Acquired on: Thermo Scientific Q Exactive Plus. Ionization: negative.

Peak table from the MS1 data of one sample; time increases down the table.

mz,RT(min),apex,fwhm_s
285.0407,9.39,3.2e5,3
651.2871,9.41,7.7e5,4
619.3138,9.41,1.5e5,4
269.1398,9.41,1.3e5,4
575.2348,9.41,1.3e5,4
587.2879,9.41,1.2e5,4
668.2772,9.41,9.9e4,3
431.2110,9.42,3.3e5,3
358.1697,9.42,1.9e5,3
385.0931,9.42,2.2e5,3
263.1291,9.42,1.3e5,4
193.0506,9.43,9.8e4,3
647.3105,9.44,1.1e5,3
432.2425,9.44,9.5e4,3
445.1903,9.44,2.6e5,3
1059.6209,9.44,1.9e5,2
674.2805,9.47,1.8e5,6
565.3218,9.47,1.4e5,4
259.5805,9.47,1.1e5,10
283.0611,9.48,7.3e5,3
495.1771,9.48,2.4e5,3
241.1082,9.48,9.7e4,3
674.3191,9.49,2.6e5,5
611.2846,9.49,6.0e5,6
657.2901,9.49,2.7e5,5
625.2796,9.49,2.7e5,5
689.2272,9.49,2.1e5,5
131.0713,9.49,1.9e5,6
381.2282,9.49,1.1e5,3
147.3273,9.49,9.4e4,4
201.1132,9.50,9.5e5,4
649.3078,9.50,2.4e5,3
467.2650,9.50,1.8e5,3
421.2596,9.50,1.5e5,4
764.3736,9.50,1.2e5,7
512.2688,9.52,4.7e5,4
360.1851,9.52,1.1e5,3
345.1345,9.53,4.0e5,4
496.2742,9.54,2.1e5,3
541.2079,9.54,1.1e5,4
695.3132,9.55,7.7e5,3
587.2877,9.55,4.6e5,4
272.0930,9.55,1.9e5,4
676.3371,9.55,7.3e5,3
1103.6282,9.55,1.5e5,3
619.2606,9.56,1.2e5,4
543.2241,9.57,9.7e4,4
464.2766,9.57,1.3e5,4
273.1710,9.59,2.4e5,13
565.3224,9.60,2.2e5,3
698.3076,9.60,1.6e5,4
530.2794,9.61,1.9e5,3
289.1559,9.62,4.4e5,5
815.4154,9.62,2.4e5,6
335.1614,9.62,2.0e5,4
498.2895,9.62,1.9e5,4
432.2425,9.62,1.3e5,5
364.0311,9.63,4.7e5,3
369.0227,9.63,2.3e5,4
386.0518,9.63,1.5e5,4
386.0130,9.63,1.0e5,3
603.0783,9.63,9.8e4,3
146.9660,9.64,7.6e5,16
499.3278,9.64,2.5e5,3
693.3337,9.64,1.9e5,3
413.2545,9.65,1.6e5,3
1147.6548,9.65,1.5e5,3
585.3104,9.66,2.9e5,3
739.3397,9.68,6.6e5,3
331.0462,9.69,8.8e5,4
229.1447,9.69,3.9e5,3
245.1397,9.69,1.5e5,4
536.3232,9.70,1.4e5,4
416.2657,9.70,1.2e5,4
288.6198,9.70,9.7e4,10
663.2864,9.70,9.6e4,4
301.2022,9.71,3.6e5,9
698.3079,9.71,1.1e5,3
651.3866,9.72,9.6e4,3
448.2376,9.73,1.1e5,23
363.1652,9.73,9.5e4,3
418.2813,9.74,1.7e5,6
527.3229,9.74,1.2e5,4
435.2714,9.74,9.7e4,7
649.3706,9.75,1.4e5,3
350.1645,9.75,1.1e5,3
653.3390,9.76,1.7e5,25
458.2762,9.76,1.6e5,3
266.5885,9.76,1.0e5,11
289.1560,9.77,6.0e5,4
335.1615,9.77,2.8e5,4
737.3602,9.77,1.5e5,3
307.0727,9.78,3.7e5,4
565.3227,9.78,2.6e5,10
491.2864,9.78,1.7e5,14
448.2817,9.78,1.5e5,3
370.0682,9.78,1.4e5,3
567.2997,9.79,1.5e5,4
290.1434,9.79,1.4e5,3
783.3885,9.80,6.4e5,3
